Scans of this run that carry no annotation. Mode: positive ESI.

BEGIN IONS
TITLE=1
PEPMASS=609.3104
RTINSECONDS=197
181.0489 3
221.1135 3
249.1119 8
265.1403 2
267.1547 2
295.1501 5
297.1709 3
337.1062 8
365.1370 12
366.1397 5
609.3079 100
END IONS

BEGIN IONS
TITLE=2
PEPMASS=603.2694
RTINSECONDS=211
205.0861 1
209.0484 1
227.0594 21
228.0623 2
245.0701 41
246.0731 4
263.0805 68
264.0842 8
265.0827 1
267.0734 1
281.0913 5
415.1641 100
416.1674 24
417.1683 4
419.1586 2
433.1744 6
434.1784 1
END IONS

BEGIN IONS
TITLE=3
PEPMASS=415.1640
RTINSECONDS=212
145.0637 3
167.0711 5
171.0348 4
173.0596 8
189.0421 3
190.0625 3
205.0861 6
209.0483 18
217.0849 4
227.0583 55
228.0627 5
245.0698 100
246.0733 9
263.0800 71
264.0855 9
281.0911 4
413.2570 3
415.1638 5
END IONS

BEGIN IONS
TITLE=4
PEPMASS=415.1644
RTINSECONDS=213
99.0459 7
145.0672 7
167.0710 8
171.0313 7
173.0580 19
190.0622 9
209.0488 20
209.0801 10
217.0870 8
227.0593 54
245.0707 98
246.0741 10
261.0411 7
263.0808 100
264.0825 12
281.0907 8
315.0843 7
415.1640 8
END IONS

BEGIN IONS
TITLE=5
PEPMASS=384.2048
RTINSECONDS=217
89.0613 30
107.0495 54
163.0257 15
179.1067 20
181.0852 22
207.0525 23
227.0616 15
233.0671 15
240.1076 24
251.0819 17
262.1271 17
263.0788 20
382.1942 28
384.2036 100
END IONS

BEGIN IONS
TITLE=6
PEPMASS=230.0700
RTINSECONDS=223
77.0396 2
95.0484 4
105.0335 100
106.0376 9
119.0021 4
119.0864 3
137.0122 2
145.0154 4
147.9851 4
149.0596 39
150.0652 6
160.9906 19
165.9920 3
179.0004 15
197.0136 19
202.0186 4
215.0215 27
END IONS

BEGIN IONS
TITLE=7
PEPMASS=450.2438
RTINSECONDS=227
89.0592 8
133.0870 14
177.1122 6
189.0488 3
218.0978 5
233.0755 8
237.1100 3
251.0804 3
262.1240 4
277.0964 7
289.0990 3
301.0948 6
425.2201 3
425.7235 3
447.2340 33
447.7355 21
448.2386 7
450.2432 100
END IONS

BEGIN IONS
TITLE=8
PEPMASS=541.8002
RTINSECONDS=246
89.0600 35
99.0442 9
133.0861 63
144.0765 15
145.0495 100
166.0901 13
174.0721 10
177.1122 24
189.0761 7
196.0859 11
218.0995 8
221.1390 8
233.0716 9
233.1023 12
268.1048 7
277.0961 8
494.2737 17
494.7718 9
END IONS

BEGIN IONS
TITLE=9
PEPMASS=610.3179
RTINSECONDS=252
89.0598 7
99.0439 2
133.0858 10
144.0765 3
145.0497 18
166.0898 3
174.0728 2
177.1119 4
189.0763 2
196.0882 2
221.1390 1
277.0968 1
277.1268 1
337.1059 2
560.3130 3
560.8091 2
561.3112 1
610.3187 100
END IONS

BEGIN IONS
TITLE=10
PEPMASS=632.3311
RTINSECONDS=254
89.0599 6
99.0441 2
133.0856 8
144.0767 5
145.0495 22
146.0529 2
166.0901 4
174.0713 1
177.1118 6
188.1032 1
196.0847 2
221.1381 2
224.0811 2
233.1025 2
582.3216 4
582.8217 2
583.3255 2
632.3315 100
END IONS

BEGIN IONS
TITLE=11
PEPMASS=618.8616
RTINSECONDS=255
89.0602 8
133.0861 12
145.0489 20
177.1126 7
289.9451 8
331.9536 16
351.9606 8
353.9580 7
393.9711 23
413.9782 18
415.9745 14
455.9872 22
457.9843 7
475.9934 28
477.9899 40
540.0070 100
541.0101 14
558.0175 34
END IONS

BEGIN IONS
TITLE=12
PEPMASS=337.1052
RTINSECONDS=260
105.0343 7
121.0631 8
123.0438 5
131.0014 7
157.0181 4
209.0765 9
271.0848 5
335.1826 100
337.1053 53
END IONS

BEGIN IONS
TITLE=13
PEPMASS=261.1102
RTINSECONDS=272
105.0339 5
112.9918 6
123.0822 5
131.0033 6
149.0114 13
180.0034 6
198.0130 7
215.0220 14
261.1110 100
END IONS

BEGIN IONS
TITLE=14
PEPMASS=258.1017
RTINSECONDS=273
81.0705 3
105.0343 100
106.0367 6
149.0110 4
160.9893 6
163.0755 31
164.0784 3
165.9928 3
178.9996 5
197.0106 10
215.0235 9
233.0307 4
END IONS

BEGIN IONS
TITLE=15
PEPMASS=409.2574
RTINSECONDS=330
110.0600 6
121.1022 7
123.0428 12
175.0303 10
223.0934 5
409.2563 100
END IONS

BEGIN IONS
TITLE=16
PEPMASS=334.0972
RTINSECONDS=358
77.0394 2
95.0494 1
105.0339 62
106.0372 4
149.0600 100
150.0635 9
160.9912 12
179.0018 14
197.0126 15
198.0157 1
215.0232 17
216.0263 1
233.0343 1
249.0436 1
267.0549 3
285.0644 2
END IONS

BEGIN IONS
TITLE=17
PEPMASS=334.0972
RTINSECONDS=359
77.0391 2
95.0494 1
105.0338 64
106.0373 5
149.0600 100
150.0633 8
151.0654 1
160.9914 12
179.0019 13
180.0048 1
197.0125 16
215.0231 17
216.0272 1
233.0330 1
249.0429 1
267.0545 3
285.0645 3
END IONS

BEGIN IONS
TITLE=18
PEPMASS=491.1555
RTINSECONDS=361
105.0340 70
106.0368 7
149.0600 99
150.0636 11
160.9914 9
179.0026 11
197.0133 16
215.0233 17
249.0442 5
267.0557 10
285.0656 12
334.0970 100
335.0996 9
345.0639 6
371.0824 20
389.0927 13
475.1087 48
476.1117 15
END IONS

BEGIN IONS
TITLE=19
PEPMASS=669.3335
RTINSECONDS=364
337.1056 4
337.2065 3
338.1097 2
353.0781 3
353.1604 2
353.2008 2
355.2181 22
356.2199 4
357.2241 1
371.2137 2
373.2275 100
374.2311 20
375.2308 3
391.2382 33
392.2403 8
393.2405 1
396.2410 1
669.3320 13
END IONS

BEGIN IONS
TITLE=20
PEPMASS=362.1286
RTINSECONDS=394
77.0386 2
95.0493 3
101.0619 2
105.0337 100
106.0358 9
157.0171 2
160.9900 2
163.0754 77
164.0796 7
169.0192 2
179.0024 2
197.0138 9
215.0266 3
END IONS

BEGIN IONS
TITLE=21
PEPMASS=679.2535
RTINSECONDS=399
105.0342 1
123.0408 1
137.0563 1
163.0747 2
319.1947 2
335.1890 2
335.2159 3
336.2249 1
337.1067 52
337.2049 10
338.1092 13
339.1346 2
341.1578 2
353.2014 2
355.2195 3
365.1372 100
366.1400 24
367.1430 4
END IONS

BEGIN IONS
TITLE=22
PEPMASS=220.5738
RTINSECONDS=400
77.0400 8
81.0354 4
95.0486 5
105.0340 100
106.0371 4
117.0020 10
147.9844 9
160.9913 56
165.9929 16
179.0020 72
184.0031 4
197.0130 73
215.0235 73
216.0279 4
END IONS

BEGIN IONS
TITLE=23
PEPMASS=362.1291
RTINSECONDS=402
77.0402 1
105.0014 1
105.0340 100
106.0371 7
160.9916 6
163.0759 69
164.0795 6
179.0020 8
197.0130 9
215.0241 10
243.0992 2
END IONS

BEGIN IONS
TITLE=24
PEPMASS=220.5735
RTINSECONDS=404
77.0388 7
81.0335 6
105.0342 100
106.0379 10
117.0019 4
147.9827 10
160.9914 36
165.9958 7
179.0026 63
184.0038 17
197.0116 53
198.0177 4
202.0130 5
215.0235 66
END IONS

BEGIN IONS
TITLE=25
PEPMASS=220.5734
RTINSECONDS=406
77.0407 5
95.0485 5
105.0343 100
106.0360 6
147.9848 10
160.9908 37
165.9934 8
179.0011 66
184.0035 5
197.0122 60
198.0112 4
199.0492 4
215.0236 71
216.0260 4
END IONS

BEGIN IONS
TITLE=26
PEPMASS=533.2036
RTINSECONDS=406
105.0341 99
106.0375 8
163.0759 100
164.0783 11
179.0034 8
195.0875 15
197.0129 11
215.0241 14
301.1096 20
319.0501 11
362.1287 38
381.1030 20
399.1136 54
400.1158 11
503.1397 77
504.1432 27
521.1490 35
522.1534 10
END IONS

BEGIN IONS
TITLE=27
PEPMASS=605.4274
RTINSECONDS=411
123.0439 1
123.0804 1
261.1120 1
267.1277 1
267.1573 1
365.1382 10
366.1435 3
419.1813 1
427.3590 1
603.3470 1
603.4119 4
605.4260 100
END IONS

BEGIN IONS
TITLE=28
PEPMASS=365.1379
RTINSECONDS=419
85.1013 5
89.0609 18
133.0881 10
135.0822 8
171.0330 5
243.1012 9
365.1379 100
END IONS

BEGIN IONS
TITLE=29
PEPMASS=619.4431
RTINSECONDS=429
289.9440 1
323.2583 1
331.9551 1
351.9607 1
393.9722 2
413.9781 1
415.9745 1
455.9895 2
475.9958 2
477.9916 3
540.0087 9
541.0094 1
558.0182 2
617.4255 1
619.4424 100
END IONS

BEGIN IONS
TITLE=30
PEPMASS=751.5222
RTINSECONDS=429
751.5219 100
END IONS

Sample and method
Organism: Homo sapiens
Instrument: maXis
Study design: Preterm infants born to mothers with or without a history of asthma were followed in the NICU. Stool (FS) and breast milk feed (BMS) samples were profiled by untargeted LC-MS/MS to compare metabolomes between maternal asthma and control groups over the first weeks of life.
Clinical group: preterm infant
Material: infant stool
Method: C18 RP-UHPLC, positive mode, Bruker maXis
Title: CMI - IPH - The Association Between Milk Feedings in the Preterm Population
